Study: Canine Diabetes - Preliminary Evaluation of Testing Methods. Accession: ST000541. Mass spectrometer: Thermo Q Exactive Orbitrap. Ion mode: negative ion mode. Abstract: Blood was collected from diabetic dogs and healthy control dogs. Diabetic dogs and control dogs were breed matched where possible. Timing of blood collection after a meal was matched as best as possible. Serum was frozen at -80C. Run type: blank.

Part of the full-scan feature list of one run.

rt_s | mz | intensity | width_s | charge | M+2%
39 | 246.945 | 1.1e6 | 2 | 1 | -
39 | 384.935 | 8.7e5 | 2 | 1 | 4
39 | 314.932 | 7.9e5 | 2 | 1 | -
39 | 452.923 | 6.7e5 | 1 | 1 | 4
39 | 224.963 | 5.4e5 | 2 | - | -
39 | 520.910 | 4.2e5 | 1 | 1 | -
39 | 536.897 | 3.4e5 | 2 | 1 | -
39 | 358.922 | 2.7e5 | 2 | - | -
39 | 382.920 | 2.6e5 | 2 | 1 | -
39 | 450.907 | 2.6e5 | 2 | 1 | -
39 | 588.897 | 2.5e5 | 1 | 1 | -
39 | 648.875 | 2.3e5 | 2 | 1 | 11
39 | 238.931 | 2.2e5 | 2 | - | -
39 | 306.920 | 1.7e5 | 2 | - | -
39 | 656.885 | 1.4e5 | 1 | - | -
39 | 448.891 | 1.4e5 | 2 | 1 | -
39 | 112.986 | 6.9e6 | 3 | 1 | 1
39 | 200.965 | 4.7e6 | 4 | 1 | 2
39 | 156.975 | 3.1e6 | 3 | 1 | -
39 | 312.942 | 1.1e6 | 3 | 1 | -
39 | 424.920 | 6.4e5 | 2 | 1 | 4
39 | 394.890 | 4.5e5 | 2 | 1 | 7
39 | 290.935 | 4.4e5 | 2 | 1 | -
39 | 268.952 | 3.2e5 | 3 | 1 | -
39 | 334.924 | 2.8e5 | 2 | 1 | -
39 | 446.903 | 2.1e5 | 2 | 1 | -
39 | 380.904 | 2.1e5 | 2 | 1 | -
39 | 462.878 | 1.6e5 | 2 | 1 | 5
39 | 164.957 | 1.4e5 | 4 | - | -
39 | 326.903 | 3.0e5 | 3 | 1 | -
39 | 128.980 | 1.4e5 | 4 | - | -
39 | 324.887 | 1.3e5 | 3 | - | -
40 | 146.947 | 1.9e5 | 4 | - | -
40 | 102.957 | 3.5e5 | 4 | - | -
41 | 82.954 | 3.0e5 | 1 | - | -
41 | 340.930 | 1.7e5 | 2 | 1 | 11
42 | 172.958 | 1.1e6 | 2 | - | -
42 | 232.924 | 2.6e5 | 2 | - | -
42 | 208.934 | 2.2e5 | 2 | - | -
42 | 218.963 | 6.6e5 | 2 | - | -
42 | 72.992 | 2.9e5 | 5 | - | -
42 | 310.902 | 2.0e5 | 2 | - | -
42 | 262.953 | 1.8e5 | 2 | - | -
42 | 140.986 | 1.6e5 | 2 | - | -
42 | 160.918 | 1.8e5 | 36 | - | -
43 | 232.902 | 8.5e5 | 67 | - | -
43 | 298.917 | 2.8e5 | 2 | 1 | -
44 | 203.983 | 1.6e5 | 4 | - | -
44 | 204.979 | 5.9e5 | 4 | - | -
44 | 178.884 | 5.6e5 | 4 | 1 | -
44 | 197.808 | 1.0e6 | 2 | 1 | 46
44 | 195.811 | 8.2e5 | 2 | 1 | -
44 | 180.900 | 3.6e5 | 5 | - | -
44 | 160.842 | 1.4e6 | 4 | 1 | 92
44 | 164.836 | 4.1e5 | 4 | - | -
44 | 144.923 | 2.3e5 | 65 | - | -
44 | 136.910 | 1.5e5 | 7 | - | -
45 | 202.998 | 1.4e6 | 2 | - | -
45 | 202.002 | 1.1e6 | 2 | - | -
45 | 132.995 | 5.3e5 | 3 | 1 | -
45 | 177.002 | 4.6e5 | 2 | - | -
45 | 247.005 | 3.3e5 | 2 | - | -
45 | 246.009 | 3.2e5 | 2 | - | -
45 | 105.017 | 2.6e5 | 3 | - | -
45 | 205.013 | 2.6e5 | 1 | - | -
45 | 201.005 | 2.3e5 | 2 | - | -
45 | 176.005 | 2.3e5 | 2 | - | -
45 | 204.994 | 2.1e5 | 2 | - | -
45 | 204.017 | 2.0e5 | 1 | - | -
45 | 180.881 | 1.8e5 | 4 | - | -
45 | 114.984 | 1.5e5 | 3 | - | -
45 | 245.012 | 1.4e5 | 1 | - | -
45 | 203.997 | 1.6e5 | 2 | 1 | -
47 | 232.974 | 3.2e5 | 6 | 1 | 3
49 | 322.898 | 4.7e5 | 69 | - | -
49 | 88.966 | 1.4e5 | 7 | - | -
56 | 89.010 | 1.4e5 | 17 | - | -
59 | 87.008 | 2.7e5 | 99 | - | -
61 | 88.965 | 1.4e5 | 4 | - | -
62 | 89.010 | 1.4e5 | 5 | - | -
73 | 89.024 | 3.6e5 | 3 | 1 | -
75 | 112.985 | 7.1e6 | 4 | 1 | 1
75 | 88.966 | 1.4e5 | 5 | - | -
76 | 92.007 | 1.4e5 | 4 | - | -
78 | 72.992 | 2.8e5 | 90 | - | -
83 | 88.965 | 1.5e5 | 4 | - | -
83 | 92.007 | 1.5e5 | 8 | - | -
85 | 82.954 | 2.2e5 | 40 | - | -
85 | 89.010 | 1.5e5 | 16 | - | -
86 | 89.009 | 1.4e5 | 2 | - | -
92 | 88.965 | 1.5e5 | 10 | - | -
96 | 82.954 | 2.6e5 | 13 | - | -
100 | 92.007 | 1.5e5 | 19 | - | -
100 | 82.954 | 2.6e5 | 4 | - | -
104 | 89.010 | 1.5e5 | 10 | - | -
105 | 82.954 | 2.7e5 | 7 | - | -
112 | 92.007 | 1.4e5 | 8 | - | -
114 | 92.007 | 1.4e5 | 1 | - | -
115 | 82.954 | 2.5e5 | 3 | - | -
115 | 89.009 | 1.6e5 | 6 | - | -
117 | 82.954 | 2.5e5 | 15 | - | -
119 | 92.007 | 1.5e5 | 4 | - | -
120 | 96.960 | 2.1e5 | 28 | - | -
120 | 92.007 | 1.4e5 | 2 | - | -
121 | 80.974 | 1.6e5 | 117 | - | -
125 | 92.007 | 1.5e5 | 6 | - | -
127 | 89.010 | 1.7e5 | 9 | - | -
130 | 298.917 | 1.3e5 | 291 | - | -
130 | 89.010 | 1.5e5 | 1 | - | -
131 | 92.007 | 1.4e5 | 5 | - | -
135 | 92.007 | 1.6e5 | 2 | - | -
136 | 92.007 | 1.5e5 | 2 | - | -
136 | 72.992 | 2.2e5 | 14 | - | -
137 | 92.007 | 1.5e5 | 2 | - | -
138 | 82.954 | 2.5e5 | 11 | - | -
144 | 92.007 | 1.5e5 | 7 | - | -
144 | 88.965 | 1.7e5 | 2 | - | -
146 | 92.007 | 1.5e5 | 1 | - | -
150 | 72.992 | 1.9e5 | 2 | - | -
153 | 92.007 | 1.5e5 | 5 | - | -
153 | 82.954 | 2.6e5 | 53 | - | -
153 | 88.966 | 1.7e5 | 3 | - | -
157 | 92.007 | 1.4e5 | 2 | - | -
163 | 89.010 | 1.7e5 | 12 | - | -
163 | 92.007 | 1.6e5 | 5 | - | -
165 | 92.007 | 1.4e5 | 2 | - | -
169 | 88.966 | 1.9e5 | 8 | - | -
170 | 92.007 | 1.6e5 | 5 | - | -
172 | 92.007 | 1.6e5 | 6 | - | -
172 | 89.010 | 1.8e5 | 5 | - | -
176 | 88.965 | 1.7e5 | 7 | - | -
178 | 92.007 | 1.5e5 | 2 | - | -
181 | 72.992 | 2.4e5 | 36 | - | -
183 | 88.965 | 1.8e5 | 6 | - | -
185 | 89.010 | 1.7e5 | 8 | - | -
186 | 89.024 | 1.3e5 | 104 | - | -
186 | 92.007 | 1.5e5 | 9 | - | -
187 | 88.965 | 1.7e5 | 6 | - | -
189 | 92.007 | 1.5e5 | 1 | - | -
191 | 92.007 | 1.5e5 | 3 | - | -
194 | 88.965 | 1.9e5 | 16 | - | -
199 | 92.007 | 1.6e5 | 8 | - | -
201 | 72.992 | 2.2e5 | 28 | - | -
202 | 92.007 | 1.6e5 | 4 | - | -
205 | 92.007 | 1.4e5 | 1 | - | -
208 | 92.007 | 1.6e5 | 2 | - | -
209 | 88.966 | 1.8e5 | 2 | - | -
209 | 92.007 | 1.7e5 | 1 | - | -
212 | 92.007 | 1.6e5 | 3 | - | -
218 | 88.965 | 1.9e5 | 2 | - | -
220 | 92.007 | 1.7e5 | 9 | - | -
226 | 89.010 | 2.1e5 | 23 | - | -
227 | 92.007 | 1.6e5 | 1 | - | -
228 | 88.965 | 2.0e5 | 9 | - | -
228 | 72.992 | 2.3e5 | 36 | - | -
231 | 92.007 | 1.7e5 | 4 | - | -
233 | 88.966 | 1.9e5 | 3 | - | -
233 | 89.024 | 1.3e5 | 43 | - | -
234 | 92.007 | 1.7e5 | 9 | - | -
234 | 80.974 | 1.7e5 | 739 | - | -
236 | 88.965 | 2.0e5 | 4 | - | -
243 | 92.007 | 1.7e5 | 2 | - | -
243 | 88.966 | 2.0e5 | 8 | - | -
245 | 92.007 | 1.6e5 | 3 | - | -
246 | 89.010 | 2.0e5 | 18 | - | -
247 | 92.007 | 1.6e5 | 2 | - | -
247 | 88.965 | 1.8e5 | 3 | - | -
252 | 72.992 | 2.1e5 | 2 | - | -
252 | 92.007 | 1.6e5 | 5 | - | -
253 | 88.965 | 1.9e5 | 21 | - | -
253 | 92.007 | 1.6e5 | 2 | - | -
256 | 92.007 | 1.8e5 | 5 | - | -
260 | 92.007 | 1.7e5 | 2 | - | -
261 | 89.010 | 2.0e5 | 21 | - | -
261 | 72.992 | 2.1e5 | 7 | - | -
261 | 89.011 | 1.6e5 | 5 | - | -
264 | 220.939 | 7.2e5 | 310 | - | -
264 | 262.935 | 2.5e5 | 351 | - | -
264 | 92.007 | 1.6e5 | 2 | - | -
265 | 88.966 | 1.9e5 | 3 | - | -
266 | 92.007 | 1.8e5 | 2 | - | -
267 | 92.007 | 1.7e5 | 2 | - | -
270 | 72.992 | 2.2e5 | 30 | - | -
271 | 88.965 | 1.9e5 | 4 | - | -
277 | 92.007 | 1.8e5 | 6 | - | -
283 | 92.007 | 1.7e5 | 5 | - | -
286 | 134.994 | 1.5e5 | 235 | - | -
289 | 178.984 | 2.8e5 | 241 | - | -
291 | 92.007 | 1.7e5 | 9 | - | -
291 | 218.946 | 2.9e5 | 403 | - | -
295 | 88.965 | 2.0e5 | 10 | - | -
296 | 92.007 | 1.5e5 | 1 | - | -
296 | 89.011 | 1.4e5 | 1 | - | -
298 | 72.992 | 2.1e5 | 13 | - | -
299 | 92.007 | 1.6e5 | 2 | - | -
303 | 92.007 | 1.6e5 | 2 | - | -
306 | 306.925 | 4.9e5 | 332 | - | -
309 | 89.010 | 2.1e5 | 28 | - | -
309 | 92.007 | 1.8e5 | 10 | - | -
311 | 88.988 | 5.1e7 | 310 | 1 | 1
